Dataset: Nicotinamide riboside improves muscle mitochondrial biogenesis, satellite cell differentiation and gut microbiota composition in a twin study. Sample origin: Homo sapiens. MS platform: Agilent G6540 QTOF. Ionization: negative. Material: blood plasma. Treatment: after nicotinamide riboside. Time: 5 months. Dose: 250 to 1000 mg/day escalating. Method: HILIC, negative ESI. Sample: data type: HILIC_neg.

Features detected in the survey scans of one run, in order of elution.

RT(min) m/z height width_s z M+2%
3.45 865.006 9.2e2 20 - -
3.45 723.003 9.1e2 26 - -
3.45 362.995 9.0e2 5 - -
3.45 781.003 8.5e2 25 - -
3.45 725.003 8.4e2 25 - -
3.45 769.000 8.3e2 13 - -
3.45 783.006 8.3e2 70 - -
3.46 364.990 1.2e3 9 - -
3.46 514.998 1.1e3 9 - -
3.46 570.998 9.8e2 24 - -
3.46 675.000 9.2e2 35 - -
3.46 787.003 8.7e2 42 - -
3.46 699.001 8.6e2 32 - -
3.46 689.000 8.4e2 34 - -
3.46 250.990 8.1e2 6 - -
3.47 302.990 1.3e3 24 - -
3.47 464.996 1.1e3 7 - -
3.47 646.997 1.0e3 18 - -
3.47 446.995 1.0e3 8 - -
3.47 587.006 1.0e3 12 - -
3.47 381.002 1.0e3 12 - -
3.47 494.999 9.9e2 12 - -
3.47 905.009 9.4e2 7 - -
3.47 819.005 8.4e2 10 - -
3.47 919.006 8.2e2 11 - -
3.48 560.998 1.2e3 20 - -
3.48 400.995 1.2e3 17 - -
3.48 487.000 1.1e3 37 - -
3.48 354.988 1.1e3 20 - -
3.48 286.994 9.9e2 9 - -
3.48 619.003 9.7e2 17 - -
3.48 631.001 9.7e2 31 - -
3.48 558.998 9.6e2 21 - -
3.48 250.995 9.5e2 8 - -
3.48 697.001 9.1e2 30 - -
3.48 771.004 8.8e2 7 - -
3.48 392.992 8.2e2 13 - -
3.49 326.989 1.3e3 11 - -
3.49 604.999 1.1e3 37 - -
3.49 615.003 9.5e2 6 - -
3.49 707.003 8.5e2 6 - -
3.50 388.997 1.1e3 10 - -
3.50 655.000 1.0e3 24 - -
3.50 649.002 9.8e2 29 - -
3.50 332.994 9.6e2 4 - -
3.50 793.005 9.5e2 40 - -
3.50 620.996 9.3e2 6 - -
3.50 775.005 9.0e2 10 - -
3.50 576.996 8.9e2 6 - -
3.50 666.999 8.8e2 17 - -
3.50 828.996 8.3e2 4 - -
3.50 307.001 8.3e2 13 - -
3.50 759.003 8.2e2 8 - -
3.51 428.994 1.0e3 13 - -
3.52 316.993 9.8e2 12 - -
3.52 556.993 9.5e2 10 - -
3.52 597.003 9.5e2 11 - -
3.52 462.996 9.3e2 17 - -
3.52 412.995 9.2e2 16 - -
3.52 795.004 8.5e2 14 - -
3.52 378.990 8.1e2 6 - -
3.52 262.995 8.1e2 8 - -
3.53 533.000 1.2e3 24 - -
3.53 592.998 9.1e2 6 - -
3.53 588.999 8.9e2 31 - -
3.54 500.997 1.2e3 20 - -
3.54 230.988 9.9e2 17 - -
3.54 701.000 9.1e2 34 - -
3.54 709.004 9.1e2 26 - -
3.54 733.002 8.9e2 22 - -
3.54 515.003 8.5e2 6 - -
3.55 404.997 1.3e3 22 - -
3.55 562.992 1.2e3 9 - -
3.55 436.994 1.1e3 15 - -
3.55 811.003 8.9e2 5 - -
3.55 272.990 8.4e2 4 - -
3.56 244.990 1.2e3 7 - -
3.56 465.002 1.0e3 7 - -
3.57 348.993 1.2e3 14 - -
3.57 318.989 1.2e3 14 - -
3.57 344.989 1.2e3 12 - -
3.57 527.000 1.1e3 18 - -
3.57 590.995 9.7e2 18 - -
3.57 685.003 9.4e2 14 - -
3.57 610.998 9.3e2 12 - -
3.57 651.008 9.3e2 6 - -
3.57 775.000 8.4e2 7 - -
3.58 426.990 1.2e3 15 - -
3.58 563.002 1.1e3 17 - -
3.58 228.991 1.1e3 20 - -
3.58 424.995 9.9e2 15 - -
3.58 460.998 9.8e2 32 - -
3.58 753.002 9.6e2 38 - -
3.58 632.992 9.3e2 6 - -
3.58 259.000 9.2e2 24 - -
3.58 448.994 9.0e2 6 - -
3.58 585.003 8.5e2 4 - -
3.59 410.992 1.1e3 7 - -
3.59 124.991 1.0e3 5 - -
3.59 580.995 1.0e3 41 - -
3.59 663.009 9.3e2 10 - -
3.59 600.997 8.7e2 21 - -
3.59 240.992 8.3e2 20 - -
3.60 488.996 1.1e3 28 - -
3.60 517.000 1.1e3 21 - -
3.60 638.999 1.0e3 34 - -
3.60 508.990 1.0e3 15 - -
3.60 682.998 1.0e3 16 - -
3.60 537.005 9.6e2 8 - -
3.60 442.994 8.8e2 4 - -
3.61 530.996 1.2e3 6 - -
3.61 396.993 1.2e3 31 - -
3.61 713.001 1.0e3 25 - -
3.61 502.999 1.0e3 19 - -
3.61 187.038 9.7e2 5 - -
3.62 424.989 1.1e3 6 - -
3.62 524.994 1.1e3 16 - -
3.62 454.997 1.1e3 16 - -
3.62 583.000 1.0e3 26 - -
3.62 606.998 1.0e3 51 - -
3.62 825.003 9.1e2 20 - -
3.62 642.994 8.7e2 8 - -
3.62 252.992 8.5e2 35 - -
3.64 368.991 1.3e3 15 - -
3.64 540.995 1.2e3 25 - -
3.64 383.002 8.8e2 10 - -
3.64 564.995 8.5e2 4 - -
3.65 366.998 1.2e3 19 - -
3.65 392.988 1.0e3 18 - -
3.65 422.996 1.0e3 6 - -
3.65 777.002 9.8e2 15 - -
3.65 288.992 9.6e2 7 - -
3.65 282.994 9.1e2 9 - -
3.65 362.992 9.1e2 26 - -
3.65 543.004 8.9e2 9 - -
3.65 650.999 8.9e2 7 - -
3.65 672.994 8.8e2 13 - -
3.66 458.990 1.3e3 12 - -
3.66 550.995 1.1e3 28 - -
3.66 464.993 1.0e3 7 - -
3.66 442.998 9.6e2 4 - -
3.66 747.007 8.7e2 32 - -
3.66 284.994 8.2e2 3 - -
3.67 306.998 1.3e3 9 - -
3.67 340.998 1.2e3 21 - -
3.67 771.006 9.0e2 12 - -
3.67 568.995 8.7e2 4 - -
3.67 399.003 8.7e2 9 - -
3.68 324.994 1.3e3 36 - -
3.68 464.998 1.0e3 22 - -
3.68 592.996 9.8e2 13 - -
3.68 496.993 9.7e2 7 - -
3.68 370.994 9.3e2 9 - -
3.68 256.986 9.0e2 17 - -
3.68 380.994 8.3e2 14 - -
3.69 456.994 1.2e3 73 - -
3.69 422.999 1.2e3 20 - -
3.69 274.994 1.0e3 6 - -
3.69 130.992 9.8e2 5 - -
3.69 640.996 8.4e2 6 - -
3.70 368.986 1.2e3 8 - -
3.70 470.985 1.1e3 5 - -
3.70 497.000 1.1e3 25 - -
3.70 510.995 1.1e3 29 - -
3.70 645.002 1.1e3 26 - -
3.70 354.995 1.0e3 12 - -
3.70 512.998 1.0e3 34 - -
3.70 420.998 1.0e3 10 - -
3.70 378.998 9.8e2 15 - -
3.70 622.998 9.6e2 23 - -
3.70 679.002 9.1e2 18 - -
3.71 444.993 1.3e3 20 - -
3.71 388.995 1.1e3 17 - -
3.71 629.002 9.8e2 15 - -
3.71 647.004 9.6e2 9 - -
3.71 711.003 9.4e2 20 - -
3.71 320.996 9.4e2 31 - -
3.71 611.003 9.1e2 7 - -
3.71 482.993 9.0e2 16 - -
3.71 588.990 8.5e2 9 - -
3.71 727.007 8.3e2 6 - -
3.72 439.002 1.2e3 4 - -
3.72 314.991 1.1e3 37 - -
3.72 665.002 1.0e3 18 - -
3.72 618.997 8.8e2 6 - -
3.73 490.997 1.2e3 11 - -
3.73 745.002 1.1e3 18 - -
3.73 442.993 1.0e3 9 - -
3.73 467.000 9.4e2 9 - -
3.73 717.006 9.0e2 65 - -
3.73 334.987 8.9e2 4 - -
3.73 811.002 8.5e2 20 - -
3.73 724.996 8.3e2 16 - -
3.74 597.004 1.1e3 10 - -
3.74 660.999 9.6e2 13 - -
3.74 807.004 9.2e2 39 - -
3.74 621.001 9.2e2 15 - -
3.74 557.004 8.9e2 5 - -
3.74 578.999 8.8e2 15 - -
3.74 668.997 8.3e2 4 - -
3.75 430.996 1.3e3 29 - -
3.75 498.996 1.1e3 29 - -
3.75 382.995 9.6e2 11 - -
3.75 927.019 8.2e2 5 - -
3.76 527.002 1.2e3 5 - -
3.76 372.991 1.2e3 7 - -
3.76 452.999 1.1e3 12 - -
3.76 514.996 9.9e2 10 - -
3.76 518.998 9.7e2 15 - -
3.76 410.996 9.5e2 11 - -
3.76 737.000 9.2e2 30 - -
3.76 837.007 8.9e2 23 - -
3.76 576.993 8.4e2 9 - -
3.76 796.998 8.4e2 4 - -
3.77 569.002 1.3e3 37 - -
3.77 595.001 1.1e3 10 - -
3.77 520.996 1.1e3 22 - -
3.77 559.002 9.5e2 4 - -
3.77 599.000 8.6e2 25 - -
3.78 306.995 1.0e3 7 - -
3.78 711.008 1.0e3 5 - -
3.78 526.996 1.0e3 50 - -
3.78 250.990 1.0e3 13 - -
3.78 727.000 9.5e2 23 - -
3.78 624.997 9.1e2 25 - -
3.79 504.994 1.2e3 11 - -
3.79 585.001 9.1e2 14 - -
3.80 416.997 1.1e3 18 - -
3.80 657.001 9.6e2 37 - -
3.80 673.004 9.6e2 8 - -
3.80 568.996 9.3e2 6 - -
3.80 380.997 8.3e2 15 - -
3.81 318.988 1.2e3 9 - -
3.81 341.001 1.2e3 5 - -
3.81 551.000 1.1e3 6 - -
3.81 412.996 1.1e3 29 - -
3.81 731.009 9.5e2 6 - -
3.81 274.989 9.0e2 7 - -
3.81 556.996 8.9e2 16 - -
3.81 759.001 8.6e2 7 - -
3.82 719.004 1.0e3 53 - -
3.82 250.993 9.8e2 17 - -
3.82 625.007 8.1e2 7 - -
3.83 455.000 1.1e3 19 - -
3.83 394.990 1.1e3 39 - -
3.83 474.996 1.1e3 20 - -
3.83 558.994 1.1e3 12 - -
3.83 476.991 1.1e3 12 - -
3.83 386.994 9.6e2 10 - -
3.84 490.999 1.2e3 6 - -
3.84 544.996 1.1e3 21 - -
3.84 336.989 1.1e3 5 - -
3.84 492.997 9.7e2 27 - -
3.84 646.995 9.5e2 10 - -
3.84 444.986 8.7e2 6 - -
3.85 338.998 8.7e2 8 - -
3.85 707.004 8.2e2 10 - -
3.86 352.988 1.2e3 15 - -
3.86 472.999 1.2e3 9 - -
3.86 518.997 1.1e3 28 - -
3.86 761.007 1.1e3 36 - -
3.86 118.993 9.7e2 9 - -
3.86 703.002 8.6e2 15 - -
3.87 344.987 1.2e3 19 - -
3.87 338.994 1.2e3 26 - -
3.87 274.994 1.1e3 11 - -
3.87 434.997 1.1e3 45 - -
3.87 564.994 1.1e3 9 - -
3.87 698.996 1.0e3 9 - -
3.87 262.995 9.6e2 24 - -
3.87 428.996 9.2e2 13 - -
3.87 180.990 9.2e2 32 - -
3.87 290.998 8.5e2 5 - -
3.88 490.996 1.2e3 50 - -
3.88 342.987 1.1e3 13 - -
3.88 346.991 1.1e3 21 - -
3.88 601.002 9.9e2 17 - -
3.88 677.007 9.1e2 10 - -
3.88 712.993 8.7e2 5 - -
3.89 368.984 9.9e2 5 - -
3.89 730.996 8.2e2 19 - -
3.90 480.995 1.1e3 9 - -
3.90 254.989 8.2e2 10 - -
3.91 538.995 1.1e3 24 - -
3.91 424.991 9.5e2 13 - -
3.91 336.995 8.7e2 12 - -
3.92 452.996 1.2e3 21 - -
3.92 382.993 1.2e3 11 - -
3.92 582.994 1.0e3 10 - -
3.92 670.994 9.3e2 17 - -
3.93 405.001 1.1e3 13 - -
3.93 584.994 9.8e2 4 - -
3.93 644.992 9.2e2 13 - -
3.93 570.994 9.2e2 7 - -
3.93 823.003 8.7e2 71 - -
3.93 696.996 8.7e2 4 - -
3.94 498.999 1.2e3 15 - -
3.94 372.994 1.2e3 21 - -
3.94 525.001 1.0e3 9 - -
3.94 442.997 9.9e2 4 - -
3.94 328.988 9.1e2 6 - -
3.95 226.995 1.2e3 45 - -
3.95 444.994 1.0e3 10 - -
3.95 418.991 9.2e2 7 - -
3.95 915.000 8.9e2 6 - -
3.95 512.995 8.8e2 17 - -
3.95 392.990 8.4e2 5 - -
3.95 767.005 8.3e2 21 - -
3.95 829.009 8.1e2 15 - -
3.96 586.999 1.0e3 16 - -
3.96 590.989 9.5e2 5 - -
3.96 410.993 9.5e2 9 - -
3.97 733.003 9.5e2 21 - -
3.97 743.002 9.4e2 43 - -
3.97 648.997 9.4e2 21 - -
3.97 594.993 9.3e2 12 - -
3.97 769.005 9.1e2 40 - -
3.98 602.999 1.1e3 73 - -
3.98 370.996 1.1e3 24 - -
3.98 468.999 1.0e3 7 - -
3.98 693.003 1.0e3 28 - -
3.98 705.000 9.6e2 26 - -
3.98 632.992 8.5e2 21 - -
3.98 647.000 8.2e2 4 - -
3.99 769.000 9.9e2 6 - -
3.99 334.989 9.6e2 13 - -
3.99 256.987 9.4e2 12 - -
3.99 581.005 8.3e2 7 - -
3.99 655.005 8.2e2 5 - -
3.99 903.011 8.2e2 7 - -
4.00 546.997 1.2e3 51 - -
4.00 396.994 1.1e3 15 - -
4.00 596.999 1.1e3 26 - -
4.00 759.004 1.0e3 8 - -
4.00 744.999 1.0e3 35 - -
4.00 426.992 1.0e3 21 - -
4.00 130.993 1.0e3 45 - -
4.00 294.988 9.6e2 6 - -
4.00 681.007 9.6e2 7 - -
4.00 686.995 9.5e2 6 - -
4.00 296.997 9.5e2 57 - -
4.00 476.991 9.0e2 5 - -
4.00 619.008 8.8e2 19 - -
4.00 779.004 8.5e2 37 - -
4.01 805.004 1.1e3 23 - -
4.01 384.992 1.1e3 20 - -
4.01 428.993 9.2e2 11 - -
4.01 542.997 9.1e2 19 - -
4.02 629.003 1.1e3 13 - -
4.02 524.996 1.1e3 17 - -
4.02 436.993 1.0e3 6 - -
4.02 462.998 9.7e2 30 - -
4.02 378.998 9.1e2 6 - -
4.03 488.995 1.1e3 18 - -
4.03 535.000 1.0e3 13 - -
4.03 424.997 1.0e3 6 - -
4.03 613.001 9.2e2 24 - -
4.03 680.994 9.2e2 13 - -
4.03 544.991 8.9e2 11 - -
4.03 767.005 8.5e2 17 - -
4.03 793.010 8.4e2 6 - -
4.04 476.997 1.3e3 23 - -
4.04 292.988 1.2e3 41 - -
4.04 494.995 1.1e3 21 - -
4.04 714.999 9.4e2 15 - -
4.04 460.996 9.3e2 18 - -
4.04 747.005 9.1e2 9 - -
4.04 737.002 8.9e2 14 - -
4.04 911.007 8.8e2 24 - -
4.04 813.000 8.7e2 17 - -
4.04 688.988 8.7e2 5 - -
4.04 775.001 8.7e2 43 - -
4.04 807.006 8.7e2 25 - -
4.04 915.015 8.6e2 8 - -
4.04 286.991 8.1e2 13 - -
4.05 406.994 1.3e3 39 - -
4.05 564.999 1.1e3 36 - -
4.05 528.998 1.1e3 51 - -
4.05 633.000 1.0e3 6 - -
4.05 561.000 1.0e3 8 - -
4.05 672.998 9.2e2 7 - -
4.05 563.005 8.5e2 8 - -
4.05 486.993 8.5e2 11 - -
4.05 817.005 8.4e2 25 - -
4.06 575.004 1.1e3 8 - -
4.06 398.996 1.0e3 40 - -
4.06 290.989 1.0e3 6 - -
4.06 113.989 9.9e2 26 - -
4.06 793.005 9.0e2 13 1 -
4.06 712.998 8.3e2 9 - -
4.07 388.997 1.1e3 13 - -
4.07 548.999 1.1e3 37 - -
4.07 316.993 1.1e3 31 - -
4.07 420.996 1.0e3 25 - -
4.07 815.004 9.5e2 20 - -
4.07 609.000 9.2e2 27 - -
4.07 642.998 9.1e2 18 - -
4.07 164.071 9.1e2 5 - -
4.07 620.991 9.1e2 21 - -
4.07 674.995 8.7e2 7 - -
